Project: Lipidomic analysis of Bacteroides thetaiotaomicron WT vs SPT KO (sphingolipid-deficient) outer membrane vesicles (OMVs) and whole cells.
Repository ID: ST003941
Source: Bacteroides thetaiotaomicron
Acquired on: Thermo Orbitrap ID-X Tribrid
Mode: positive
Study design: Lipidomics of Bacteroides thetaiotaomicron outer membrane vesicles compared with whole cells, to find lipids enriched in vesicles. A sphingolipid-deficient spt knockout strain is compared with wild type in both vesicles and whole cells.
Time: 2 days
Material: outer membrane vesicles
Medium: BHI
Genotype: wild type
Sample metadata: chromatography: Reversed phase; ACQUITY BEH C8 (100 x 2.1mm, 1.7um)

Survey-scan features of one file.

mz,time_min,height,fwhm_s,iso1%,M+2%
386.923,14.26,2.5e5,8,-,-
362.886,14.26,1.6e5,8,-,-
748.765,14.26,1.3e5,6,-,-
734.749,14.26,1.0e5,5,-,-
686.795,14.26,9.0e4,7,-,-
454.910,14.26,6.5e4,10,-,-
776.738,14.26,6.2e4,6,-,-
838.708,14.26,5.9e4,4,-,-
404.933,14.26,5.5e4,8,-,-
516.822,14.27,1.3e5,8,-,-
878.723,14.27,6.7e4,5,-,-
666.787,14.27,6.1e4,4,-,-
700.810,14.27,5.3e4,6,-,-
256.965,14.28,1.8e5,8,-,-
660.795,14.28,8.3e4,9,-,-
243.952,14.28,6.1e4,7,-,-
632.793,14.28,5.9e4,6,-,-
448.834,14.28,3.2e5,8,-,-
516.880,14.28,1.9e5,8,13,-
578.792,14.28,1.7e5,7,-,-
229.937,14.28,8.6e4,8,-,-
762.781,14.28,7.6e4,8,-,-
506.858,14.28,5.7e4,7,-,-
697.772,14.28,5.3e4,6,-,-
530.896,14.28,4.9e4,9,-,-
318.876,14.29,3.3e5,13,-,-
530.837,14.29,1.4e5,10,-,-
232.928,14.29,1.2e5,4,-,-
722.766,14.29,8.8e4,8,-,-
646.838,14.29,7.7e4,8,-,-
736.781,14.29,6.0e4,8,-,-
592.808,14.30,2.2e5,9,11,-
682.751,14.30,5.1e4,9,-,-
386.864,14.30,1.3e5,16,-,-
790.753,14.30,6.1e4,7,-,-
273.955,14.30,5.7e4,8,-,-
336.886,14.31,5.6e4,13,-,-
852.723,14.31,4.8e4,6,-,-
476.865,14.32,2.8e5,10,-,-
422.835,14.32,1.3e5,10,-,-
544.853,14.32,8.0e4,13,-,-
696.766,14.32,6.3e4,9,-,-
552.793,14.32,5.7e4,10,-,-
540.829,14.32,5.7e4,5,-,-
606.823,14.33,1.5e5,9,-,-
350.902,14.33,7.3e4,15,-,-
620.839,14.33,7.0e4,9,-,-
292.877,14.33,5.7e4,11,-,-
580.824,14.34,5.7e4,8,-,-
566.808,14.35,8.8e4,10,-,-
634.796,14.35,6.2e4,12,-,-
436.851,14.36,1.9e5,11,8,-
490.881,14.36,1.1e5,13,12,-
450.866,14.36,9.6e4,11,-,-
540.809,14.36,5.9e4,10,-,-
710.782,14.36,5.2e4,7,-,-
670.767,14.36,5.0e4,7,-,-
504.838,14.37,6.8e4,10,-,-
346.908,14.38,2.1e5,16,-,-
518.854,14.38,5.3e4,11,-,-
400.879,14.39,1.8e5,19,-,-
468.867,14.39,6.4e4,20,-,-
414.895,14.40,1.2e5,16,-,-
410.851,14.40,5.0e4,10,-,-
482.883,14.42,5.8e4,16,-,-
360.923,14.42,5.0e4,16,-,-
338.909,14.46,5.7e4,21,-,-
278.233,14.56,6.9e4,29,-,-
246.206,14.56,6.7e4,36,-,-
